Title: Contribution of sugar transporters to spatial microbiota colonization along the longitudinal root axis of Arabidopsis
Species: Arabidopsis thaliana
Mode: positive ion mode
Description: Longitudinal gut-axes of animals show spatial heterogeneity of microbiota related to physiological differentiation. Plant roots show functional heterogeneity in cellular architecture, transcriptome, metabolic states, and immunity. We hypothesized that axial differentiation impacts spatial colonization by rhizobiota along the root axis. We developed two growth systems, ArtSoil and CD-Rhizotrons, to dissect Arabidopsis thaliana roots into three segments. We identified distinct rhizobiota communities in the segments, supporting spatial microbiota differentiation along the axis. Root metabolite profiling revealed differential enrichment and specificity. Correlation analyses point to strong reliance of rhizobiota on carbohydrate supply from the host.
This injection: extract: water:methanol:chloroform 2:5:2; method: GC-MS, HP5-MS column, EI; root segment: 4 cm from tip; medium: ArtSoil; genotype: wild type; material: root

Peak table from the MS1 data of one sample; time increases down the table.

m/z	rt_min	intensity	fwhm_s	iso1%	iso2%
359.148	15.43	1.0e4	2	33	18
117.035	15.43	8.9e3	2	11	10
103.055	15.43	8.2e3	2	11	-
277.142	15.43	8.0e3	2	30	-
435.176	15.43	7.5e3	2	33	-
331.152	15.43	7.2e3	2	36	-
143.050	15.43	6.7e3	2	-	-
191.087	15.43	6.4e3	2	23	-
133.045	15.43	5.6e3	2	-	-
133.013	15.43	5.3e3	2	-	-
206.104	15.43	5.0e3	2	-	-
129.034	15.43	4.7e3	2	-	-
345.130	15.43	4.0e3	2	34	24
207.101	15.43	2.4e3	2	-	-
130.058	15.43	3.1e3	2	-	-
297.128	15.45	1.2e4	2	25	-
295.099	15.46	8.4e3	2	-	-
281.047	15.46	8.1e3	2	26	-
296.100	15.46	3.0e3	2	-	-
355.064	15.46	2.7e3	3	-	-
221.081	15.47	1.8e4	2	23	14
207.029	15.47	8.1e3	2	22	17
369.116	15.47	4.2e3	2	-	-
140.030	15.47	3.4e3	2	-	-
131.070	15.47	3.7e3	1	-	-
305.130	15.47	2.9e3	2	29	-
246.109	15.47	2.7e3	2	-	-
82.072	15.50	2.4e3	2	-	-
76.025	15.51	1.8e4	2	-	-
185.096	15.51	1.8e4	2	16	-
143.050	15.51	1.8e4	2	13	-
69.068	15.51	1.7e4	2	-	-
285.219	15.51	1.5e4	2	26	-
95.084	15.51	1.4e4	2	13	-
81.068	15.51	1.4e4	2	-	-
133.062	15.51	1.3e4	1	-	-
67.053	15.51	1.3e4	2	-	-
61.010	15.51	1.3e4	2	8	-
98.070	15.51	1.1e4	2	-	-
269.188	15.51	1.0e4	2	23	-
